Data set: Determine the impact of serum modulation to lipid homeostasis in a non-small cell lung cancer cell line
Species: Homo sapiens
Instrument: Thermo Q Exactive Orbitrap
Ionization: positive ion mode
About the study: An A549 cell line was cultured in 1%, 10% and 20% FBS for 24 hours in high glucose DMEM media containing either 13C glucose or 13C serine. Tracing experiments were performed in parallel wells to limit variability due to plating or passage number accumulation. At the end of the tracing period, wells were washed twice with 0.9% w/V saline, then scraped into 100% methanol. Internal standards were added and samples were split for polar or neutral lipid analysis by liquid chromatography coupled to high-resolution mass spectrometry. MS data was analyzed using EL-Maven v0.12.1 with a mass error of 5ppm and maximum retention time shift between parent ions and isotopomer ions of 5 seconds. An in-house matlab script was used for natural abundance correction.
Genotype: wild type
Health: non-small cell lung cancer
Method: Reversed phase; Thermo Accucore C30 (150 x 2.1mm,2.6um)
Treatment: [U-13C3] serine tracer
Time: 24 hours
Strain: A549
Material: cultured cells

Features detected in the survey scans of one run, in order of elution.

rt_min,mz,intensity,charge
20.67,1274.193,2.3e5,1
20.67,597.546,1.7e5,-
20.67,1300.206,1.6e5,1
20.67,482.954,1.1e5,-
20.67,1232.180,1.1e5,1
20.68,668.620,3.7e5,-
20.68,537.572,3.2e5,1
20.68,636.656,2.8e5,-
20.68,676.648,2.0e5,-
20.68,700.731,1.9e5,1
20.68,619.651,1.7e5,-
20.68,838.713,1.4e5,-
20.68,271.312,9.1e4,-
20.69,800.653,5.6e5,1
20.69,840.720,1.9e5,-
20.69,693.628,1.8e5,1
20.69,882.695,1.0e5,-
20.70,1332.319,8.7e4,-
20.71,577.566,2.7e5,-
20.72,674.608,1.2e5,-
20.72,544.494,8.5e4,-
20.73,828.649,3.3e5,1
20.73,1170.340,9.4e4,-
20.73,369.428,8.6e4,-
20.73,334.186,8.5e4,-
20.74,1156.347,1.7e5,1
20.74,831.661,1.5e5,-
20.74,578.570,1.3e5,-
20.76,945.809,1.3e5,1
20.77,940.854,1.2e5,1
20.78,878.662,1.1e5,-
20.79,952.775,6.1e5,2
20.79,880.672,9.3e4,-
20.80,952.274,3.2e5,-
20.80,794.687,2.9e5,1
20.80,944.711,1.8e5,-
20.80,822.827,1.1e5,1
20.80,906.849,8.6e4,-
20.80,549.417,8.5e4,-
20.81,624.620,7.0e5,1
20.81,604.603,3.4e5,1
20.81,634.641,1.5e5,-
20.81,876.684,1.3e5,-
20.81,692.619,1.1e5,-
20.81,470.436,9.8e4,-
20.81,796.694,3.4e5,1
20.81,674.645,1.1e5,-
20.81,652.624,1.1e5,-
20.82,632.636,1.4e5,-
20.82,628.587,1.2e5,-
20.83,644.595,2.8e5,1
20.85,863.697,1.8e5,1
20.87,805.707,2.3e5,1
20.87,945.714,9.9e4,-
20.87,586.336,8.7e4,-
20.88,830.709,1.0e5,-
20.88,563.534,9.5e4,-
20.88,219.195,8.7e4,-
20.89,802.634,3.2e5,1
20.89,503.493,1.9e5,1
20.89,878.699,1.8e5,-
20.89,522.561,1.6e5,-
20.89,946.725,1.5e5,-
20.89,867.664,1.4e5,-
20.89,854.693,1.1e5,-
20.90,854.655,6.7e5,1
20.90,918.693,2.2e5,1
20.90,893.679,2.2e5,-
20.90,938.838,1.7e5,-
20.90,620.577,1.4e5,-
20.90,876.634,9.7e4,-
20.90,829.711,9.0e4,-
20.90,874.629,8.7e4,-
20.91,814.688,2.3e5,-
20.91,804.702,1.4e5,-
20.91,762.591,1.1e5,-
20.91,907.675,1.0e5,-
20.92,852.647,4.4e5,1
20.92,1068.347,2.0e5,-
20.92,905.668,9.1e4,-
20.93,852.683,5.5e5,1
20.93,776.653,3.9e5,1
20.93,1069.348,2.5e5,1
20.93,866.661,2.4e5,-
20.93,898.716,1.9e5,-
20.93,879.704,1.1e5,-
20.93,939.842,9.7e4,-
20.93,824.649,9.5e4,-
20.94,921.713,5.2e5,1
20.94,892.677,3.4e5,-
20.94,652.651,3.0e5,1
20.94,534.544,1.4e5,-
20.94,789.679,1.0e5,-
20.94,838.183,9.5e4,-
20.94,322.176,8.9e4,-
20.95,630.618,7.1e5,1
20.95,670.611,6.5e5,1
20.95,896.645,1.5e5,-
20.95,839.186,1.1e5,-
20.95,746.569,1.1e5,-
20.95,762.600,1.0e5,-
20.95,268.263,8.7e4,-
20.95,810.601,8.6e4,-
20.95,391.284,8.5e4,-
20.96,989.283,3.6e5,-
20.96,632.624,2.9e5,1
20.96,897.646,1.5e5,-
20.96,1245.358,1.1e5,-
20.96,847.688,9.6e4,-
20.96,359.028,9.2e4,-
20.96,888.443,8.8e4,-
20.97,654.602,1.5e5,-
20.97,1230.363,1.4e5,1
20.97,922.660,1.2e5,-
20.97,906.672,1.2e5,-
20.97,818.829,9.9e4,-
20.98,804.640,4.1e5,1
20.98,778.800,2.4e5,1
20.98,895.640,2.1e5,-
20.98,841.694,1.5e5,-
20.98,268.978,8.7e4,-
20.99,924.665,9.2e4,-
21.00,526.501,1.8e5,-
21.00,637.623,1.8e5,-
21.00,628.586,1.5e5,-
21.00,638.627,1.2e5,-
21.00,685.435,9.8e4,-
21.01,818.665,4.6e5,1
21.01,768.671,4.1e5,-
21.02,664.651,1.6e5,-
21.02,662.644,1.5e5,-
21.02,591.565,9.4e4,-
21.03,663.648,1.1e5,-
21.04,769.675,1.9e5,-
21.04,624.629,1.7e5,1
21.04,477.464,1.2e5,-
21.04,661.538,1.1e5,-
21.05,822.673,3.2e5,-
21.06,533.541,3.6e5,-
21.06,329.157,9.0e4,-
21.07,845.737,9.4e4,-
21.10,894.695,3.6e5,-
21.11,1026.793,6.1e5,2
21.11,1026.293,2.8e5,-
21.11,828.719,1.1e5,-
21.12,826.711,9.0e4,-
21.13,650.635,6.8e5,1
21.13,690.628,4.5e5,1
21.13,688.621,3.2e5,1
21.13,748.790,2.5e5,1
21.13,895.698,2.2e5,-
21.13,786.636,1.3e5,-
21.14,561.486,2.1e5,1
21.14,621.628,2.0e5,1
21.14,908.792,9.5e4,-
21.14,659.615,9.0e4,-
21.14,556.530,6.8e5,1
21.14,638.636,3.7e5,1
21.14,283.263,1.9e5,-
21.14,733.553,1.4e5,-
21.14,584.562,1.1e5,-
21.15,636.629,5.3e5,1
21.15,618.618,2.2e5,1
21.15,823.677,1.8e5,-
21.15,660.617,1.5e5,1
21.15,816.651,1.3e5,-
21.16,658.611,1.9e5,-
21.17,1142.367,1.7e5,1
21.17,1304.384,1.2e5,1
21.18,360.323,2.5e5,-
21.19,812.698,5.1e5,1
21.19,817.656,2.8e5,-
21.23,1063.802,5.5e5,2
21.23,820.726,3.5e5,1
21.23,1063.300,2.5e5,-
21.23,517.509,1.5e5,-
21.24,856.724,2.5e5,1
21.24,880.713,1.2e5,-
21.26,694.634,5.1e5,1
21.26,885.714,1.8e5,-
21.26,634.650,1.4e5,1
21.28,572.523,1.5e5,-
21.28,662.645,9.7e4,-
21.29,341.305,3.5e5,1
21.29,884.711,3.0e5,-
21.29,934.881,1.1e5,1
21.29,923.729,9.5e4,-
21.29,864.875,9.0e4,-
21.30,684.614,7.1e5,1
21.30,607.566,6.8e5,1
21.30,587.585,1.7e5,1
21.30,856.679,1.6e5,1
21.31,858.693,2.5e5,-
21.31,369.336,1.5e5,-
21.31,633.582,9.1e4,-
21.32,678.667,5.2e5,1
21.32,673.574,3.1e5,1
21.32,677.664,2.1e5,-
21.32,626.609,1.5e5,1
21.32,609.584,1.2e5,-
21.32,689.569,1.1e5,1
21.32,658.650,1.0e5,-
21.32,663.532,1.0e5,-
21.32,339.289,9.9e4,-
21.32,659.653,9.2e4,-
21.33,313.274,6.4e5,1
21.33,565.557,5.7e5,1
21.33,676.660,2.7e5,-
21.33,628.624,2.1e5,1
21.33,660.656,1.6e5,-
21.33,621.523,1.1e5,-
21.34,700.648,1.7e5,1
21.34,631.564,1.2e5,-
21.36,608.634,1.3e5,-
21.36,733.557,1.2e5,-
21.38,1100.812,5.0e5,2
21.38,1100.312,2.1e5,-
21.38,720.650,1.1e5,-
21.38,724.661,1.0e5,-
21.38,1379.404,9.9e4,1
21.39,829.716,5.2e5,1
21.39,840.729,1.5e5,1
21.39,638.644,9.1e4,-
21.40,842.737,1.8e5,1
21.40,1216.385,1.3e5,1
21.40,788.894,1.2e5,-
21.41,859.697,1.4e5,-
21.41,855.703,1.0e5,-
21.43,698.643,1.0e5,-
21.44,616.630,1.2e5,-
21.44,852.645,8.6e4,-
21.45,830.664,5.5e5,1
21.45,690.607,1.5e5,1
21.45,854.652,1.5e5,-
21.45,614.624,9.6e4,-
21.45,688.600,9.4e4,-
21.46,697.709,1.5e5,-
21.46,1324.270,1.1e5,1
21.46,551.483,1.1e5,-
21.46,695.702,9.8e4,-
21.46,696.705,8.6e4,-
21.47,820.848,1.5e5,1
21.47,854.699,1.2e5,-
21.48,605.598,2.1e5,1
21.50,1141.819,1.6e5,-
21.52,1137.820,4.6e5,2
21.52,880.679,1.1e5,1
21.52,1137.319,2.0e5,-
21.52,737.572,1.8e5,1
21.52,882.686,1.3e5,-
21.54,716.622,2.4e5,1
21.54,800.716,1.3e5,-
21.54,763.415,8.8e4,-
21.55,737.552,4.6e5,1
21.55,702.594,2.3e5,1
21.55,708.650,8.8e4,-
21.56,554.551,1.3e5,-
21.57,1291.404,1.5e5,1
21.57,757.649,8.6e4,-
21.59,676.661,1.2e5,-
21.59,677.664,8.7e4,-
21.60,1290.404,1.1e5,-
21.63,796.702,4.3e5,1
21.63,790.837,2.2e5,1
21.63,1174.329,1.7e5,2
21.63,801.658,8.9e4,-
21.64,384.193,9.0e4,-
21.64,1207.332,8.5e4,-
21.66,654.667,6.9e5,1
21.66,653.665,2.2e5,-
21.66,676.647,1.4e5,-
21.67,652.662,2.7e5,-
21.67,586.540,1.0e5,-
21.70,537.507,3.0e5,1
21.70,1390.974,8.8e4,1
21.71,531.525,1.5e5,-
21.71,946.726,1.1e5,-
21.72,830.699,2.4e5,-
21.74,845.738,3.3e5,1
21.75,1211.339,1.5e5,2
21.75,505.496,1.3e5,-
21.76,666.667,3.6e5,1
21.76,665.663,1.9e5,-
21.76,554.534,1.7e5,1
21.77,843.732,4.6e5,1
21.77,664.660,2.3e5,-
21.77,688.649,1.3e5,1
21.77,1366.424,1.2e5,1
21.77,648.655,1.0e5,1
21.78,831.702,1.1e5,-
21.84,846.695,6.0e5,1
21.84,283.263,1.7e5,-
21.84,702.609,1.4e5,-
21.84,423.383,9.9e4,-
21.84,804.684,9.5e4,1
21.85,589.517,3.4e5,1
21.85,311.294,2.1e5,-
21.85,612.592,9.2e4,-
21.86,727.621,2.6e5,1
21.86,908.790,9.9e4,-
21.87,561.573,2.3e5,1
21.88,922.726,3.6e5,1
21.88,1248.849,3.4e5,2
21.88,1248.347,1.2e5,-
21.90,940.739,5.1e5,1
21.91,717.600,1.2e5,1
21.92,712.645,7.2e5,1
21.92,971.710,1.3e5,1
21.96,670.634,2.3e5,1
21.97,903.662,1.2e5,1
21.97,611.597,1.1e5,-
21.98,887.688,6.4e5,1
21.98,636.665,2.8e5,1
21.98,675.589,1.0e5,-
21.98,924.739,1.0e5,-
21.99,992.769,1.8e5,1
21.99,1285.358,1.4e5,2
21.99,862.895,1.1e5,-
22.00,868.741,9.5e4,-
22.02,842.724,3.1e5,-
22.02,860.701,2.1e5,-
22.02,600.557,1.4e5,1
22.03,858.695,1.9e5,1
22.05,861.705,1.1e5,-
22.07,679.679,2.4e5,-
22.07,660.665,1.2e5,1
22.07,701.661,8.6e4,-
22.08,662.671,1.8e5,1
22.08,702.663,1.7e5,1
22.08,700.657,1.1e5,-
22.08,916.738,1.1e5,1
22.08,912.741,9.1e4,-
22.09,680.682,6.0e5,1
22.09,678.676,3.1e5,-
22.09,545.540,1.0e5,-
22.10,1323.366,4.0e5,2
22.10,225.060,8.8e4,-
22.12,1322.366,9.4e4,2
22.13,736.680,9.4e4,-
22.14,942.754,4.7e5,1
22.15,710.665,9.0e4,-
22.16,486.456,5.1e5,1
22.16,969.773,4.1e5,-
22.16,752.621,2.4e5,1
22.16,522.560,1.5e5,1
22.17,778.636,4.8e5,1
22.17,500.472,4.2e5,1
22.17,730.686,3.2e5,-
22.18,756.701,5.3e5,-
22.18,832.884,1.7e5,1
22.18,761.656,1.0e5,-
22.19,840.707,6.7e5,1
22.19,785.738,6.6e5,1
22.19,871.677,1.7e5,1
22.19,633.629,1.4e5,-
22.20,980.770,1.2e5,-
22.20,887.729,1.2e5,-
22.20,924.741,1.0e5,1
22.20,1122.338,9.4e4,2
22.22,897.694,1.5e5,-
22.23,1359.877,2.1e5,2
22.23,886.725,2.0e5,-
22.23,844.738,1.8e5,-
22.24,856.718,9.9e4,-
22.26,968.770,5.7e5,-
22.26,970.775,2.1e5,1
22.27,724.717,9.5e4,1
22.27,898.698,8.7e4,-
22.28,973.725,8.9e4,-
22.30,769.710,1.1e5,-
22.31,742.693,1.2e5,-
22.33,688.202,8.6e4,-
22.35,768.707,2.0e5,-
22.36,1396.886,1.3e5,2
22.36,1020.801,1.0e5,-
22.39,582.563,1.4e5,1
22.39,271.115,9.2e4,-
22.43,453.238,8.5e4,-
22.44,982.785,1.1e5,1
22.44,451.414,1.0e5,-
22.45,842.723,3.1e5,1
22.46,724.681,7.2e5,1
22.46,729.636,2.6e5,1
22.47,755.652,2.2e5,1
22.47,533.528,1.2e5,-
22.48,745.707,3.3e5,1
22.49,999.740,3.4e5,1
22.49,1015.714,1.4e5,1
22.49,854.722,8.6e4,-
22.50,880.739,2.4e5,1
22.50,927.760,1.4e5,1
22.50,998.800,1.0e5,-
22.51,906.755,2.7e5,1
22.51,798.666,9.3e4,-
22.52,766.691,6.7e5,1
22.52,973.725,4.9e5,1
22.52,989.698,1.6e5,1
22.52,1292.312,8.6e4,-
22.53,918.755,4.2e5,1
22.53,926.757,2.2e5,-
